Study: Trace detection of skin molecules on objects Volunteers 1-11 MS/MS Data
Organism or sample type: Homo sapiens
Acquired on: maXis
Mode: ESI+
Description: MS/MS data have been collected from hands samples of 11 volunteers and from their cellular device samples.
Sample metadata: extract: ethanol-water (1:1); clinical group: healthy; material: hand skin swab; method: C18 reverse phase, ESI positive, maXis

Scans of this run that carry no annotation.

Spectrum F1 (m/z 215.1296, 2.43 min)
144.0448 (100), 155.0337 (76), 161.1072 (94), 163.0772 (59), 175.0328 (62), 182.1181 (58), 193.0731 (88), 196.9224 (50), 200.1591 (56), 210.1488 (85)

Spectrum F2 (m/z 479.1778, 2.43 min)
123.0513 (37), 167.0814 (36), 185.0799 (100), 209.0782 (94), 249.1192 (41), 259.1504 (39), 282.1079 (40), 345.6585 (38), 402.9376 (39), 420.0999 (39)

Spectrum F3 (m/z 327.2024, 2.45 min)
89.0603 (100), 109.0705 (51), 133.0876 (52), 145.0420 (64), 177.1100 (56), 184.0126 (49), 212.1285 (54), 285.2851 (51), 308.1920 (65), 309.1599 (47)

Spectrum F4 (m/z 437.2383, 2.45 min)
105.0720 (19), 112.0631 (23), 273.0646 (18), 277.1651 (18), 371.0036 (21), 378.2430 (19), 389.7805 (19), 398.2406 (24), 399.1699 (19), 437.2357 (100)

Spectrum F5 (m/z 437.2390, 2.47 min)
152.9335 (10), 209.1093 (10), 224.0343 (11), 226.9672 (10), 245.0675 (11), 287.1368 (11), 312.1676 (10), 371.1069 (11), 430.2168 (11), 437.2384 (100)

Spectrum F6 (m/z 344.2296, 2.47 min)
153.0491 (50), 169.0979 (50), 181.0461 (80), 185.0778 (51), 193.2446 (50), 206.0090 (55), 215.0952 (49), 317.1385 (52), 327.1981 (100), 333.2008 (61)

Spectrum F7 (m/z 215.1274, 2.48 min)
97.0989 (30), 97.9986 (26), 124.1237 (32), 169.0927 (30), 170.9235 (30), 199.0942 (38), 206.0690 (25), 211.0234 (29), 213.0448 (31), 215.1275 (100)

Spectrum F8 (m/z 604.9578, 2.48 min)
153.0491 (41), 380.1498 (41), 408.0761 (39), 457.7381 (42), 494.7382 (42), 505.2226 (53), 518.0346 (46), 533.4802 (41), 578.1996 (42), 604.9522 (100)

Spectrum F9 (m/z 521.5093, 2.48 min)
192.9792 (41), 207.1468 (43), 235.1049 (45), 248.1314 (56), 251.1263 (50), 278.1062 (40), 342.1548 (43), 487.0821 (42), 507.4986 (100), 507.9846 (47)

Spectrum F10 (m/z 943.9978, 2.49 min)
326.0943 (30), 425.1289 (35), 462.3664 (33), 517.1160 (35), 522.1347 (35), 574.0224 (33), 699.2305 (47), 727.0601 (39), 749.0831 (41), 943.9872 (100)

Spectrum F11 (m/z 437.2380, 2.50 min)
84.0834 (20), 156.0805 (15), 213.0680 (20), 252.1261 (18), 258.9039 (19), 362.2864 (23), 391.2463 (20), 392.0493 (15), 411.2481 (17), 437.2356 (100)

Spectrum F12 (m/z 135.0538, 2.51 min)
110.1408 (14), 112.9555 (3), 115.0280 (15), 135.0511 (100)
